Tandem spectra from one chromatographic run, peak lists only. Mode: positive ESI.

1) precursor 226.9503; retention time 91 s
> (170.0977, 51)
> (158.9646, 999)
> (139.0569, 35)
> (138.9842, 51)
> (120.0551, 31)
> (115.0357, 31)
> (109.0974, 65)
> (108.9841, 274)
> (106.0625, 54)
> (98.0611, 63)
> (96.0505, 61)

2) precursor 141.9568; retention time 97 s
> (138.0900, 90)
> (129.0552, 295)
> (128.0488, 157)
> (128.0117, 35)
> (127.0586, 230)
> (126.0358, 128)
> (121.9670, 54)
> (120.0699, 96)
> (118.9401, 247)
> (118.0640, 263)
> (117.0564, 503)
> (116.0478, 295)
> (115.0527, 999)
> (114.0880, 93)
> (112.0844, 80)
> (107.8999, 109)
> (106.9442, 70)
> (104.0471, 330)
> (100.9322, 83)
> (97.9675, 381)
> (95.0488, 144)

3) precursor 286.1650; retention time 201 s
> (245.1290, 122)
> (218.1386, 61)
> (217.1328, 172)
> (198.0831, 65)
> (184.1166, 71)
> (156.0760, 112)
> (136.0746, 86)
> (132.0659, 90)
> (132.0550, 109)
> (131.0659, 62)
> (130.0650, 256)
> (126.0536, 61)
> (125.0683, 79)
> (120.0797, 999)
> (112.0836, 80)
> (110.0696, 261)
> (106.0475, 204)
> (105.0688, 83)
> (103.0531, 126)
> (98.0578, 88)
> (97.0969, 59)
> (95.0841, 80)

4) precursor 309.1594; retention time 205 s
> (244.1674, 299)
> (229.0813, 163)
> (228.0905, 123)
> (227.1171, 187)
> (227.0849, 999)
> (209.1281, 105)
> (199.0521, 294)
> (171.0580, 498)
> (170.0575, 208)
> (147.1111, 258)
> (130.0627, 159)
> (130.0471, 107)
> (129.1003, 357)
> (121.0825, 161)
> (120.0792, 515)
> (115.0877, 133)
> (114.1017, 125)
> (113.0885, 114)
> (110.0695, 563)
> (105.0321, 181)
> (102.0360, 309)
> (98.0589, 204)

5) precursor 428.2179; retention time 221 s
> (428.2182, 141)
> (423.2163, 96)
> (422.8821, 314)
> (422.2136, 999)
> (397.1661, 57)
> (381.1736, 60)
> (380.6742, 229)
> (380.1716, 545)
> (363.1793, 53)
> (356.1786, 101)
> (324.6552, 76)
> (315.1687, 65)
> (314.8333, 109)
> (314.1708, 275)
> (302.1459, 108)
> (296.1609, 139)
> (269.1063, 132)
> (217.1181, 312)
> (188.0903, 62)
> (183.1496, 89)
> (104.0516, 63)
> (101.0696, 167)

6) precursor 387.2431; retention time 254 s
> (387.2439, 401)
> (381.7071, 128)
> (381.2072, 350)
> (372.2368, 81)
> (341.2553, 111)
> (332.1730, 92)
> (331.6708, 339)
> (286.2047, 132)
> (245.1324, 104)
> (244.1288, 999)
> (227.1037, 105)
> (211.1441, 79)
> (197.1637, 80)
> (197.1269, 102)
> (185.1664, 93)
> (183.1498, 107)
> (181.1320, 92)
> (169.1333, 123)
> (149.0223, 85)
> (147.0754, 355)
> (130.0488, 69)
> (129.1014, 124)

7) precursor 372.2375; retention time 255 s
> (372.2374, 999)
> (342.7120, 22)
> (279.6988, 70)
> (279.1975, 264)
> (245.1666, 19)
> (245.1463, 19)
> (245.1295, 24)
> (244.1649, 154)
> (233.0950, 54)
> (230.1632, 19)
> (226.1550, 23)
> (217.1329, 41)
> (215.0839, 17)
> (205.0964, 31)
> (188.0700, 48)
> (185.0920, 59)
> (167.0815, 135)
> (159.0918, 47)
> (147.1117, 40)
> (129.1011, 32)
> (126.1010, 17)
> (104.0512, 24)

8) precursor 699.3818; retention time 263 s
> (699.3859, 465)
> (692.3730, 87)
> (691.8736, 276)
> (691.3736, 715)
> (690.8719, 999)
> (682.8577, 36)
> (682.3593, 44)
> (670.3812, 50)
> (669.8785, 199)
> (669.3772, 480)
> (668.8762, 645)
> (660.8640, 44)
> (660.3624, 77)
> (654.8823, 42)
> (625.3464, 30)
> (624.8475, 34)
> (528.3015, 34)
> (504.2809, 36)
> (503.7812, 73)
> (482.2977, 31)
> (314.1707, 41)

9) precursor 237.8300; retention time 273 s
> (237.8302, 516)
> (225.1718, 128)
> (221.1595, 160)
> (201.1852, 98)
> (188.1506, 181)
> (188.0702, 87)
> (174.1348, 112)
> (170.0577, 92)
> (160.0947, 105)
> (159.0914, 999)
> (158.0842, 221)
> (133.0823, 87)
> (132.0803, 292)
> (130.0643, 148)
> (126.1005, 195)
> (122.0950, 294)
> (120.0786, 442)
> (115.0844, 85)
> (112.0855, 410)
> (106.0703, 141)
> (105.0683, 653)
> (103.0529, 85)

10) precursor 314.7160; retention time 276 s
> (314.7169, 93)
> (301.2592, 126)
> (237.8299, 69)
> (227.1754, 79)
> (220.1667, 71)
> (214.1629, 65)
> (213.1597, 490)
> (212.1030, 54)
> (196.1329, 108)
> (188.1756, 285)
> (188.0703, 47)
> (185.1651, 260)
> (183.1486, 49)
> (171.1495, 74)
> (159.0917, 43)
> (150.1298, 53)
> (143.0888, 63)
> (142.0853, 999)
> (129.1003, 41)
> (116.0685, 37)
> (115.0923, 75)
> (114.0900, 966)

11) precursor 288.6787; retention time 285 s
> (252.1524, 55)
> (251.1498, 382)
> (224.1578, 54)
> (223.1550, 447)
> (178.1335, 157)
> (138.0647, 51)
> (117.0723, 44)
> (116.0690, 753)
> (111.0726, 55)
> (110.0696, 999)

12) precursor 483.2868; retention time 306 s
> (483.2872, 64)
> (474.7807, 43)
> (474.2814, 92)
> (424.7489, 31)
> (418.2409, 32)
> (417.7402, 54)
> (376.2224, 32)
> (367.2167, 34)
> (316.1865, 55)
> (308.1974, 53)
> (216.1422, 100)
> (215.1386, 999)
> (211.1436, 101)
> (183.1492, 74)

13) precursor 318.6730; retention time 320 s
> (282.1937, 39)
> (261.1597, 188)
> (261.1236, 50)
> (246.1309, 39)
> (245.1272, 54)
> (234.1681, 52)
> (234.1308, 46)
> (233.1642, 312)
> (233.1283, 278)
> (218.1367, 48)
> (217.1329, 68)
> (211.1449, 58)
> (183.1494, 32)
> (166.1156, 53)
> (137.0778, 37)
> (136.0749, 460)
> (121.0814, 42)
> (120.0794, 652)
> (117.0732, 43)
> (116.0691, 999)

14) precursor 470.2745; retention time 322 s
> (470.2746, 400)
> (405.2281, 74)
> (404.7264, 164)
> (390.7295, 46)
> (376.2244, 34)
> (356.7008, 32)
> (356.2008, 51)
> (342.7048, 38)
> (342.2033, 78)
> (245.1286, 53)
> (230.1580, 103)
> (229.1544, 999)
> (217.1333, 66)
> (183.1481, 35)
> (155.0796, 49)
> (127.0851, 30)
> (116.0691, 53)

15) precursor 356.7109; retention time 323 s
> (355.1257, 64)
> (337.1994, 102)
> (269.1047, 185)
> (263.1393, 213)
> (261.1369, 70)
> (240.1443, 323)
> (230.1570, 114)
> (229.1542, 658)
> (217.1338, 105)
> (214.1292, 106)
> (211.1447, 86)
> (183.1503, 119)
> (183.1240, 74)
> (169.1045, 82)
> (165.0554, 60)
> (156.0934, 60)
> (155.1037, 263)
> (136.0754, 192)
> (120.0794, 138)
> (116.0691, 999)
> (112.0854, 61)
> (110.0686, 123)

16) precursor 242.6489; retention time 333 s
> (236.1257, 65)
> (215.1162, 38)
> (183.0615, 53)
> (180.0770, 38)
> (168.0804, 84)
> (160.0602, 40)
> (154.0744, 130)
> (153.1359, 44)
> (152.1027, 38)
> (150.1259, 71)
> (147.0419, 40)
> (138.1263, 42)
> (135.0932, 37)
> (134.0925, 67)
> (122.0947, 103)
> (120.0782, 339)
> (117.0903, 39)
> (112.0875, 57)
> (105.0683, 999)
> (103.0505, 176)
> (98.0581, 110)
> (97.0632, 42)

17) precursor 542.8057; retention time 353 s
> (437.7366, 144)
> (395.2653, 88)
> (383.2318, 74)
> (361.1942, 280)
> (360.1914, 999)
> (331.1612, 69)
> (326.2073, 184)
> (296.1976, 84)
> (264.1442, 68)
> (263.1386, 289)
> (245.1237, 65)
> (244.1296, 144)
> (230.1549, 74)
> (230.1146, 144)
> (229.1553, 368)
> (215.1378, 233)
> (211.1409, 64)
> (201.1393, 60)
> (199.1443, 59)
> (183.1497, 123)
> (132.0995, 59)
> (116.0687, 289)

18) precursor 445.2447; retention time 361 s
> (400.2054, 79)
> (399.2025, 350)
> (384.2315, 166)
> (383.2283, 837)
> (379.6967, 46)
> (360.1917, 87)
> (314.1784, 120)
> (287.1791, 44)
> (286.1758, 222)
> (264.1406, 51)
> (263.1387, 425)
> (246.1318, 52)
> (245.1283, 340)
> (236.1473, 121)
> (235.1443, 999)
> (230.1576, 117)
> (229.1546, 892)
> (217.1336, 246)
> (155.0807, 168)
> (137.0773, 72)
> (136.0744, 951)
> (127.0859, 81)

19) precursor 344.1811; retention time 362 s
> (279.1703, 397)
> (274.0921, 184)
> (253.1674, 167)
> (245.1293, 267)
> (199.1013, 197)
> (196.0583, 205)
> (195.0549, 310)
> (188.0696, 278)
> (183.1487, 240)
> (172.1507, 181)
> (171.1476, 591)
> (167.1200, 178)
> (167.0620, 483)
> (146.0606, 211)
> (131.0501, 216)
> (130.0659, 194)
> (126.1273, 184)
> (126.0544, 178)
> (120.0788, 999)
> (112.0748, 167)
> (110.0690, 197)
> (98.0588, 267)

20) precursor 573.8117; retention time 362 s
> (573.8120, 124)
> (475.7467, 166)
> (475.2458, 490)
> (474.7436, 999)
> (464.2557, 71)
> (463.7539, 84)
> (426.2183, 72)
> (425.7112, 39)
> (425.2102, 82)
> (360.1901, 56)
> (344.1819, 169)
> (245.1128, 61)
> (244.1296, 85)
> (230.1132, 70)
> (229.1553, 117)
> (227.1023, 64)
> (215.1372, 56)
> (200.1428, 52)
> (199.1437, 220)
> (171.1486, 226)
> (118.0843, 46)
> (116.0690, 112)

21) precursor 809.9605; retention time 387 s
> (459.2596, 53)
> (361.1950, 211)
> (360.1916, 999)
> (263.1385, 125)
> (228.1339, 30)

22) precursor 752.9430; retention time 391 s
> (638.3477, 43)
> (488.2527, 32)
> (459.2623, 41)
> (361.1946, 279)
> (360.1912, 999)
> (326.2073, 58)
> (263.1396, 131)
> (244.1289, 37)
> (230.1134, 32)
> (229.1556, 58)
> (215.1393, 36)
> (213.1205, 37)
> (116.0691, 40)

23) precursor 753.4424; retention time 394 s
> (751.4299, 58)
> (638.3491, 55)
> (523.8183, 50)
> (459.2586, 37)
> (361.1956, 266)
> (360.1916, 999)
> (326.2062, 54)
> (308.1937, 44)
> (298.1743, 39)
> (296.1993, 44)
> (264.1398, 62)
> (263.1386, 388)
> (244.1303, 46)
> (229.1539, 189)
> (213.1243, 43)
> (211.1418, 94)
> (197.1282, 65)
> (195.1120, 38)
> (183.1479, 80)
> (147.0766, 38)
> (126.0527, 42)
> (116.0675, 59)

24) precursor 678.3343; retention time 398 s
> (678.3400, 122)
> (563.2729, 120)
> (450.1890, 179)
> (360.1910, 77)
> (354.1385, 183)
> (353.1349, 680)
> (327.2110, 140)
> (326.2069, 575)
> (326.1443, 185)
> (325.1406, 999)
> (258.0628, 155)
> (245.1140, 41)
> (244.1291, 43)
> (240.0522, 152)
> (230.1126, 44)
> (229.1537, 213)
> (212.1464, 101)
> (211.1443, 657)
> (184.1513, 91)
> (183.1490, 587)
> (116.0690, 340)
> (107.9650, 72)

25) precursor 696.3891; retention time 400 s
> (696.3960, 90)
> (631.3719, 63)
> (630.8721, 120)
> (630.3723, 84)
> (584.3199, 90)
> (583.3223, 298)
> (580.8461, 70)
> (517.3085, 53)
> (516.8068, 73)
> (467.2726, 91)
> (455.2651, 51)
> (433.2421, 48)
> (414.7183, 53)
> (414.2202, 151)
> (342.1791, 55)
> (246.1169, 113)
> (245.1126, 999)
> (230.1133, 57)
> (229.1528, 119)
> (228.1345, 201)
> (215.1379, 51)
> (200.1389, 184)

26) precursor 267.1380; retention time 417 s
> (257.0392, 66)
> (256.0364, 999)
> (255.0284, 36)
> (241.0493, 52)
> (239.0343, 59)
> (228.0414, 321)
> (227.0345, 35)
> (211.0388, 64)
> (200.0465, 213)
> (186.0316, 35)
> (144.0560, 33)

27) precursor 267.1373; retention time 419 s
> (257.0388, 48)
> (256.0366, 999)
> (241.0488, 49)
> (239.0344, 40)
> (228.0415, 284)
> (227.0332, 39)
> (211.0390, 37)
> (200.0468, 171)
> (144.0557, 33)

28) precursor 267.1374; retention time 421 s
> (267.1400, 178)
> (257.0401, 105)
> (256.0362, 999)
> (255.0287, 111)
> (228.0431, 206)
> (226.0917, 94)
> (225.0907, 860)
> (224.0837, 521)
> (223.0757, 239)
> (211.0396, 180)
> (207.0800, 508)
> (200.0471, 233)
> (197.0945, 127)
> (182.0739, 66)
> (181.0674, 91)
> (180.0872, 94)
> (179.0868, 198)
> (178.0761, 233)
> (173.0589, 73)
> (147.0429, 131)
> (123.0446, 81)
> (115.0531, 197)

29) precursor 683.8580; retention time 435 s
> (610.3408, 51)
> (595.3264, 53)
> (594.3241, 120)
> (365.2186, 222)
> (360.1917, 53)
> (338.2275, 62)
> (337.2228, 231)
> (268.1419, 228)
> (267.1375, 999)
> (263.1399, 49)
> (252.1338, 60)
> (245.1286, 46)
> (235.1441, 52)
> (231.1161, 71)
> (230.1134, 595)
> (226.0933, 72)
> (225.0913, 416)
> (224.0834, 47)
> (217.1376, 49)
> (207.0805, 50)
> (155.0812, 48)
> (136.0740, 70)

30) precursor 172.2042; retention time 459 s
> (172.2046, 999)
> (169.0776, 235)
> (144.0545, 132)
> (136.9569, 295)
> (135.9261, 162)
> (135.0126, 169)
> (133.9539, 229)
> (129.9389, 48)
> (129.1018, 259)
> (128.9380, 217)
> (128.0598, 187)
> (124.0738, 277)
> (116.0486, 211)
> (112.9535, 283)
> (106.0704, 265)

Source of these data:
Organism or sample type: Photorhabdus
Instrument: impact
Preparation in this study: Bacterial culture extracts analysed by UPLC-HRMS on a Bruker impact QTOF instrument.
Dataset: Xenorhabdus Photorhabdus GoetheUni
Keywords: Xenorhabdus, Photorhabus
Repository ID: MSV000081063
